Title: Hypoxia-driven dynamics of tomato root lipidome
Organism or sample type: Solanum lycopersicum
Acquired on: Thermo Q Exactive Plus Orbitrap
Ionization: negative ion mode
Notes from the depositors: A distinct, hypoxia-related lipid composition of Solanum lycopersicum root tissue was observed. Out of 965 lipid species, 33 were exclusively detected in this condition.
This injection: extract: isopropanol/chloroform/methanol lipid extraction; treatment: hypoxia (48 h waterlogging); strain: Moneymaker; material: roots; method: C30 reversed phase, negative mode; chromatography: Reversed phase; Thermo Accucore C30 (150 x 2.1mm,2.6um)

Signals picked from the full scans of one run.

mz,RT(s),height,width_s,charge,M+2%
112.9456,1525,2.0e5,7,-,-
317.0057,1528,6.1e4,15,-,-
197.9624,1528,2.6e5,10,-,-
294.9501,1528,2.2e5,10,1,-
112.9803,1528,2.2e5,14,-,-
280.8981,1528,2.0e5,9,1,-
213.9100,1528,1.7e5,18,-,-
221.8782,1528,1.6e5,17,-,-
333.8557,1528,1.0e5,17,-,-
284.8670,1528,8.4e4,16,-,-
112.9449,1530,2.0e5,12,-,-
239.0593,1530,1.3e5,5,-,-
210.9157,1530,9.4e4,19,-,-
313.0785,1530,9.2e4,5,1,-
651.5358,1530,9.0e4,5,1,-
338.8575,1530,6.0e4,16,-,-
258.9006,1531,3.4e5,16,-,-
200.8581,1531,1.4e5,16,-,-
259.9004,1531,7.8e4,16,-,-
113.0224,1532,2.2e5,7,-,-
334.8544,1532,9.3e4,18,-,-
330.8568,1532,7.3e4,17,-,-
209.8491,1534,1.4e5,20,-,-
158.9898,1534,1.1e5,79,-,-
208.8480,1534,1.0e5,33,-,-
214.8509,1534,1.0e5,10,-,-
214.8458,1534,7.6e4,8,-,-
207.0503,1535,7.1e4,805,-,-
127.0386,1535,6.0e4,16,-,-
882.6954,1536,7.8e4,5,1,25
113.0238,1537,1.6e5,4,-,-
112.9463,1537,1.2e5,7,-,-
113.0227,1539,2.4e5,9,-,-
913.7135,1540,4.3e5,5,1,21
693.6188,1540,1.1e5,7,-,-
112.9462,1542,1.5e5,5,-,-
117.0178,1542,8.7e4,865,-,-
143.0702,1543,6.7e4,387,-,-
887.6978,1544,2.3e5,5,1,17
206.8500,1544,1.3e5,33,-,-
113.0225,1546,2.3e5,4,-,-
112.9801,1546,2.0e5,24,-,-
338.8574,1547,5.5e4,8,-,-
258.9006,1548,2.8e5,10,-,-
213.9101,1548,1.7e5,55,-,-
334.8544,1548,9.8e4,9,-,-
259.9006,1548,8.0e4,8,-,-
335.8558,1548,5.9e4,9,-,-
145.9224,1549,3.3e5,15,-,-
113.0225,1549,2.3e5,7,-,-
239.0593,1550,1.9e5,5,-,-
313.0785,1550,1.2e5,6,1,10
165.0398,1550,9.3e4,7,-,-
130.9277,1550,7.4e4,59,-,-
223.0278,1550,6.4e4,5,-,-
149.9357,1552,3.9e5,102,-,-
224.8797,1552,2.7e5,16,-,-
145.0494,1552,2.3e5,40,-,-
293.0490,1552,1.2e5,11,-,-
184.8889,1552,1.2e5,15,-,-
165.8363,1552,1.2e5,10,-,-
156.8937,1552,1.0e5,14,-,-
159.8927,1552,9.1e4,20,-,-
186.8871,1552,8.6e4,15,-,-
158.9770,1552,7.9e4,5,-,-
158.8920,1552,6.1e4,13,-,-
190.8875,1553,2.2e5,15,-,-
261.9140,1553,2.2e5,24,-,-
146.9222,1553,1.5e5,18,-,-
163.8392,1553,1.3e5,9,-,-
160.8915,1553,1.1e5,18,-,-
264.9343,1553,1.1e5,10,-,-
128.9582,1553,1.1e5,356,-,-
342.8547,1553,8.9e4,13,-,-
170.8322,1553,8.6e4,14,-,-
190.8585,1553,8.1e4,16,-,-
236.0825,1553,7.9e4,221,-,-
341.8571,1553,7.2e4,15,-,-
183.8970,1553,7.2e4,13,-,-
129.9744,1553,7.2e4,11,-,-
164.8943,1553,6.9e4,15,-,-
161.8929,1553,6.2e4,20,-,-
921.7186,1553,5.8e4,5,-,-
173.8681,1553,5.6e4,9,-,-
251.8851,1553,5.6e4,13,-,-
144.0266,1553,5.5e4,13,-,-
294.9501,1557,3.7e5,11,1,-
280.8982,1557,3.2e5,10,1,-
241.8562,1557,7.4e4,13,-,-
243.8533,1557,5.5e4,12,-,-
154.9725,1558,1.5e5,10,-,-
260.9161,1558,9.7e4,79,-,-
195.0242,1558,9.6e4,10,-,-
329.9013,1558,6.0e4,14,-,-
146.9647,1559,1.2e5,14,-,-
913.7137,1560,2.4e5,6,1,19
113.0228,1560,2.2e5,10,-,-
112.9801,1560,1.7e5,11,-,-
243.9527,1560,5.8e4,11,-,-
901.7137,1562,8.6e4,6,1,-
176.9122,1563,6.5e4,11,-,-
145.9223,1564,3.0e5,6,-,-
112.9800,1564,1.8e5,5,-,-
336.8555,1565,1.3e5,28,1,-
112.9801,1566,1.7e5,7,-,-
239.0594,1566,1.4e5,5,-,-
165.0398,1566,6.9e4,5,-,-
113.0228,1567,2.1e5,3,-,-
209.8492,1567,1.8e5,27,-,-
313.0785,1567,1.1e5,4,1,13
214.8458,1567,9.1e4,27,-,-
211.8500,1567,9.0e4,27,-,-
769.6714,1567,6.3e4,8,1,-
206.8501,1570,1.8e5,27,-,-
134.8936,1571,4.7e5,4,-,-
113.0236,1572,1.6e5,10,-,-
113.0227,1573,2.3e5,6,-,-
927.7294,1573,2.1e5,9,1,22
145.0494,1575,2.2e5,12,-,-
695.6347,1575,1.2e5,7,1,16
146.9220,1576,1.1e5,5,-,-
208.8481,1577,1.3e5,27,-,-
112.9892,1578,1.9e5,8,-,-
214.8509,1578,1.2e5,27,-,-
334.8545,1578,9.9e4,29,-,-
505.4264,1578,5.6e4,15,1,-
112.9799,1578,2.2e5,9,-,-
112.9459,1579,1.8e5,5,-,-
915.7294,1580,2.9e5,5,1,25
112.9800,1581,1.8e5,13,-,-
239.0593,1581,1.4e5,5,-,-
313.0785,1581,1.1e5,5,1,-
165.0398,1581,6.4e4,5,-,-
150.8884,1582,6.4e4,16,-,-
116.9194,1582,3.9e5,20,-,-
330.8568,1582,8.3e4,28,-,-
335.8559,1582,6.2e4,33,-,-
112.9450,1584,2.0e5,10,-,-
112.9805,1584,1.6e5,19,-,-
333.8558,1584,8.9e4,28,-,-
338.8575,1584,7.0e4,18,-,-
145.9224,1585,3.1e5,32,-,-
200.8581,1585,1.1e5,9,-,-
317.0057,1585,7.9e4,9,-,-
280.8982,1586,2.9e5,14,1,-
294.9502,1586,2.8e5,15,1,-
210.9158,1586,1.0e5,54,-,-
243.9527,1586,7.9e4,6,-,-
234.9234,1586,5.8e4,14,-,-
146.9221,1587,1.2e5,11,-,-
272.0193,1587,7.0e4,15,-,-
927.7298,1589,1.5e5,6,1,21
158.9769,1590,8.4e4,8,-,-
145.0494,1591,2.3e5,117,-,-
146.9647,1591,1.4e5,14,-,-
799.6973,1592,3.0e5,6,1,19
116.9194,1592,2.9e5,8,-,-
162.8923,1592,1.6e5,13,-,-
154.9725,1592,1.6e5,11,-,-
187.8879,1592,1.3e5,16,-,-
146.9224,1592,1.2e5,14,-,-
170.8322,1592,1.2e5,11,-,-
195.0242,1592,1.0e5,11,-,-
241.8562,1592,9.6e4,11,-,-
190.8585,1592,9.5e4,11,-,-
156.8937,1592,9.4e4,15,-,-
235.0846,1592,9.4e4,230,-,-
192.8895,1592,9.2e4,15,-,-
144.0266,1592,8.6e4,11,-,-
129.9744,1592,8.5e4,11,-,-
225.0611,1592,7.7e4,456,-,-
168.8352,1592,6.9e4,11,-,-
183.8970,1592,6.4e4,13,-,-
342.8548,1592,6.0e4,15,-,-
172.8291,1592,5.9e4,11,-,-
193.8786,1592,5.8e4,11,-,-
329.9015,1592,5.6e4,17,-,-
220.8769,1593,4.6e5,13,-,-
219.8781,1593,4.6e5,13,-,-
239.0594,1593,4.0e5,5,-,-
216.8790,1593,3.8e5,15,-,-
313.0785,1593,2.8e5,5,-,-
218.8773,1593,2.6e5,13,-,-
221.8782,1593,2.6e5,13,-,-
163.8392,1593,1.8e5,10,-,-
165.8363,1593,1.8e5,10,-,-
165.0398,1593,1.8e5,5,-,-
293.0491,1593,1.4e5,10,-,-
188.8869,1593,1.4e5,13,-,-
184.8889,1593,1.3e5,11,-,-
285.0651,1593,1.3e5,5,-,-
264.9343,1593,1.1e5,10,-,-
223.0278,1593,9.9e4,5,-,-
159.8928,1593,9.9e4,16,-,-
359.0840,1593,9.6e4,5,-,-
196.8782,1593,9.5e4,14,-,-
189.8881,1593,9.2e4,14,-,-
292.8677,1593,7.1e4,19,-,-
194.8774,1593,6.8e4,10,-,-
127.0363,1593,6.5e4,6,-,-
243.8533,1593,6.3e4,11,-,-
164.8943,1593,6.1e4,16,-,-
173.8681,1593,6.0e4,10,-,-
240.0583,1593,6.0e4,8,-,-
112.9442,1596,9.5e4,6,-,-
104.6402,1597,5.7e4,5,-,-
112.9800,1599,1.7e5,11,-,-
915.7294,1600,4.0e5,5,1,24
113.0237,1601,2.0e5,3,-,-
112.9800,1603,2.1e5,25,-,-
116.9194,1604,3.2e5,12,-,-
112.9451,1604,1.9e5,15,-,-
811.7180,1604,5.9e4,6,1,-
929.7451,1605,1.7e5,6,1,21
239.0593,1605,1.5e5,6,-,-
313.0785,1605,1.1e5,6,-,-
165.0398,1605,8.5e4,6,-,-
218.8773,1606,1.6e5,12,-,-
154.9725,1607,9.1e4,10,-,-
165.8362,1607,8.1e4,9,-,-
195.0243,1607,5.7e4,7,-,-
280.8982,1609,2.1e5,9,1,-
146.9647,1609,1.3e5,8,-,-
293.0490,1609,7.0e4,7,-,-
163.8392,1609,6.8e4,11,-,-
272.0192,1609,5.7e4,10,-,-
797.7028,1611,1.1e5,5,1,-
113.0234,1612,2.2e5,4,-,-
941.7447,1613,4.5e5,6,1,24
929.7449,1615,1.9e5,5,1,-
116.9194,1615,3.3e5,10,-,-
239.0593,1615,1.5e5,4,-,-
313.0785,1615,8.4e4,4,-,-
165.0398,1615,6.9e4,4,-,-
200.8581,1617,8.9e4,28,-,-
317.0056,1617,7.0e4,8,-,-
723.6660,1617,6.7e4,5,1,-
116.9194,1618,3.5e5,18,-,-
258.9006,1618,2.5e5,14,-,-
336.8554,1618,1.3e5,20,1,-
333.8558,1618,9.6e4,8,-,-
146.9222,1622,1.1e5,21,-,-
220.8769,1623,4.3e5,8,-,-
216.8790,1623,3.6e5,8,-,-
224.8797,1623,2.7e5,7,-,-
929.7449,1623,2.5e5,6,1,21
154.9725,1623,2.3e5,9,-,-
221.8782,1623,2.3e5,8,-,-
218.8773,1623,2.3e5,8,-,-
190.8875,1623,1.8e5,8,-,-
264.9344,1623,1.5e5,6,-,-
165.8363,1623,1.3e5,6,-,-
188.8869,1623,1.3e5,8,-,-
170.8322,1623,1.3e5,8,-,-
163.8392,1623,1.2e5,6,-,-
184.8889,1623,1.1e5,8,-,-
196.8781,1623,1.1e5,7,-,-
160.8916,1623,1.0e5,8,-,-
168.8352,1623,9.9e4,7,-,-
293.0491,1623,9.6e4,7,-,-
144.0266,1623,9.3e4,7,-,-
129.9744,1623,8.8e4,9,-,-
243.8533,1623,8.1e4,7,-,-
194.8774,1623,7.7e4,7,-,-
172.8290,1623,7.5e4,7,-,-
192.8895,1623,7.1e4,8,-,-
189.8881,1623,6.6e4,9,-,-
158.8920,1623,6.6e4,7,-,-
190.8794,1623,6.5e4,7,-,-
193.8787,1623,6.4e4,8,-,-
157.0107,1623,6.1e4,9,-,-
239.0594,1625,2.6e5,6,-,-
313.0785,1625,1.8e5,6,-,-
165.0398,1625,1.1e5,6,-,-
159.8928,1625,9.4e4,23,-,-
359.0840,1625,7.9e4,7,-,-
223.0278,1625,7.8e4,6,-,-
186.8871,1625,7.7e4,22,-,-
285.0652,1625,5.8e4,6,-,-
112.9800,1630,2.0e5,13,-,-
112.9799,1630,2.0e5,13,-,-
113.0226,1632,2.4e5,7,-,-
317.0056,1632,8.0e4,14,-,-
955.7604,1635,4.2e5,6,1,27
239.0593,1635,1.5e5,7,-,-
146.9221,1635,8.4e4,9,-,-
195.0242,1636,1.6e5,10,-,-
264.9343,1636,9.0e4,8,-,-
158.8921,1636,5.5e4,13,-,-
280.8982,1637,3.5e5,21,1,-
146.9647,1637,1.6e5,21,-,-
384.9352,1637,1.2e5,10,-,-
294.9501,1638,4.3e5,15,1,-
116.9194,1638,2.7e5,10,-,-
112.9462,1640,1.5e5,9,-,-
943.7605,1645,3.8e5,5,1,20
146.9222,1645,8.0e4,11,-,-
825.7341,1648,6.6e4,5,1,-
957.7761,1649,4.7e5,6,1,23
112.9800,1649,2.0e5,21,-,-
117.9349,1650,3.1e5,42,-,-
113.0229,1650,2.0e5,12,-,-
146.9223,1650,8.3e4,33,-,-
969.7761,1654,4.1e5,6,1,18
313.0785,1657,1.0e5,7,-,-
113.0235,1658,2.3e5,5,-,-
112.9458,1660,2.0e5,15,-,-
983.7918,1662,2.0e5,7,1,-
170.9432,1662,7.6e4,8,-,-
154.9725,1663,3.2e5,19,-,-
264.9343,1663,1.1e5,8,-,-
129.9744,1663,8.9e4,8,-,-
165.0398,1663,7.9e4,6,-,-
112.9801,1665,1.9e5,29,-,-
113.0232,1666,2.3e5,12,-,-
158.9898,1669,9.3e4,223,-,-
397.8886,1670,7.0e4,152,-,-
739.6974,1673,4.9e5,5,1,16
116.9194,1676,3.4e5,40,-,-
117.9349,1676,3.0e5,23,-,-
112.9451,1676,2.0e5,13,-,-
997.8075,1680,9.3e4,5,-,-
971.7915,1682,6.9e4,5,-,-
113.0224,1684,2.2e5,11,-,-
985.8079,1684,1.3e5,5,1,22
867.7805,1692,7.3e4,7,-,-
218.8774,1693,2.2e5,53,-,-
189.8882,1693,7.0e4,32,-,-
220.8769,1695,4.7e5,33,-,-
249.9636,1695,3.9e5,103,-,-
216.8790,1695,3.7e5,91,-,-
219.8781,1695,3.7e5,89,-,-
116.9195,1695,3.7e5,17,-,-
221.8783,1695,2.5e5,13,-,-
224.8798,1695,2.3e5,51,-,-
112.9808,1695,2.1e5,7,-,-
293.0491,1695,1.8e5,10,-,-
190.8875,1695,1.8e5,54,-,-
272.0193,1695,1.6e5,108,-,-
129.9745,1695,1.3e5,10,-,-
264.9344,1695,1.3e5,42,-,-
187.8879,1695,1.2e5,19,-,-
188.8870,1695,1.2e5,16,-,-
184.8889,1695,1.0e5,27,1,-
193.8786,1695,7.1e4,17,-,-
194.8774,1695,6.9e4,20,-,-
167.8332,1695,6.5e4,9,-,-
161.8929,1695,6.1e4,66,-,-
190.8794,1695,5.8e4,22,-,-
198.9658,1695,5.6e4,68,-,-
195.0243,1696,2.3e5,101,-,-
767.7286,1702,3.2e5,6,1,17
112.9800,1702,2.2e5,18,-,-
188.8870,1705,1.0e5,43,-,-
149.9357,1708,1.5e5,14,-,-
302.9538,1711,5.9e4,107,-,-
117.9349,1712,3.3e5,47,-,-
145.0494,1714,2.3e5,262,-,-
781.7443,1715,2.5e5,6,1,-
112.9802,1718,1.9e5,26,-,-
144.0266,1721,1.6e5,54,-,-
192.8558,1721,1.1e5,77,-,-
285.0315,1722,1.2e5,108,-,-
250.9645,1722,8.5e4,87,-,-
146.9648,1728,3.3e5,54,-,-
241.8562,1728,2.9e5,86,-,-
163.8392,1728,2.8e5,11,-,-
165.8363,1728,2.7e5,19,-,-
170.8323,1728,2.2e5,66,-,-
243.8533,1728,1.9e5,73,-,-
170.9432,1728,1.7e5,10,-,-
243.9528,1728,1.6e5,63,-,-
168.8352,1728,1.4e5,86,-,-
172.8291,1728,1.3e5,39,-,-
175.9803,1728,9.2e4,36,-,-
157.0495,1728,8.0e4,1186,-,-
103.9750,1728,7.2e4,23,-,-
167.8332,1728,6.3e4,20,-,-
172.9403,1728,5.6e4,10,-,-
280.8982,1730,4.6e5,87,-,-
234.9235,1730,1.9e5,106,-,-
190.8585,1730,1.6e5,91,-,-
149.9357,1730,1.3e5,59,-,-
268.8756,1730,7.4e4,105,-,-
236.9207,1730,6.0e4,77,-,-
248.9466,1730,5.6e4,48,-,-
319.8726,1731,2.2e5,148,-,-
112.9458,1734,2.0e5,33,-,-
112.9800,1734,2.0e5,22,-,-
112.9976,1734,5.6e4,15,-,-
455.8476,1737,5.6e4,89,-,-
113.0230,1739,2.4e5,76,-,-
809.7754,1739,9.7e4,5,-,-
246.8523,1740,7.4e4,134,-,-
112.9906,1740,5.9e4,27,-,-
228.9822,1741,5.8e4,108,-,-
112.9800,1748,2.0e5,19,-,-
348.8856,1748,1.1e5,111,-,-
248.8492,1748,8.4e4,128,-,-
823.7912,1751,4.1e5,6,1,23
